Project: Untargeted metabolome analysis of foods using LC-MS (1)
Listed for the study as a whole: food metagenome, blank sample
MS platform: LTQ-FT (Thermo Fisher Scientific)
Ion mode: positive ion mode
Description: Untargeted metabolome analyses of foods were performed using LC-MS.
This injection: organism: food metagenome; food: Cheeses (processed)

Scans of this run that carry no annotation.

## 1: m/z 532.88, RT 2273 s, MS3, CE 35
288.1780	13
370.9812	18
401.2784	13
419.1572	25
427.8866	100
438.9600	18
497.6693	19
515.6159	13
523.7794	13
524.4478	55

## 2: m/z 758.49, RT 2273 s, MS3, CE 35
271.4834	9
471.3771	14
498.7491	9
515.4903	64
567.4278	9
722.9431	10
724.6418	18
740.4861	24
741.4857	100
742.5021	11

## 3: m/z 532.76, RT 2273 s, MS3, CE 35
370.9106	19
401.3899	80
418.9277	59
427.7045	100
428.5258	10
456.7324	14
498.5453	47
517.0457	12
524.1877	86
524.8388	16

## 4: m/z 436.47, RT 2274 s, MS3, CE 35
211.0791	17
288.3869	54
289.5783	18
358.4592	13
380.4380	11
393.5623	7
410.5893	20
419.0836	100
427.5752	93
428.3741	33

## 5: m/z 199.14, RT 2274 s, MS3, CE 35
86.0014	100
170.6084	4

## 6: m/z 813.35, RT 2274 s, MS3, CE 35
567.4561	19
568.3997	24
585.1877	38
664.1935	22
681.1606	30
682.2850	23
778.2569	29
794.3737	46
795.4424	80
796.3212	100

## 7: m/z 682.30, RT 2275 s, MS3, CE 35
359.3229	21
455.3265	19
472.3387	20
552.4772	13
567.4095	37
637.4180	11
647.4568	19
654.4653	12
664.2143	42
665.2273	100

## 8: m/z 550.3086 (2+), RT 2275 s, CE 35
288.2938	21
436.3140	33
515.3951	36
532.9027	100
567.3666	17
644.5759	28
758.5114	38
794.4382	42
871.5659	37
907.3550	33

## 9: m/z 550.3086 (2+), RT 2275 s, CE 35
288.3522	28
428.1229	25
436.4882	52
515.3889	37
533.0571	100
644.4581	39
758.5395	50
794.4969	41
871.6207	39
907.3924	42

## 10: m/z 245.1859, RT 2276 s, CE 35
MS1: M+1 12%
85.9128	100
132.0287	21
199.0403	55
227.1197	46

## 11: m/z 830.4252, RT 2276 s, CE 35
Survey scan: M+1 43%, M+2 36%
567.3718	65
585.3317	64
602.3189	53
682.3344	73
699.3785	43
794.5889	46
795.4109	61
796.3333	65
812.3846	54
813.3774	100

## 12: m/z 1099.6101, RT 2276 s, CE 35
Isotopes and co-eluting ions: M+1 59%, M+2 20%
515.4055	10
794.5084	7
970.6211	12
1064.7037	4
1081.6788	100
1082.6141	24
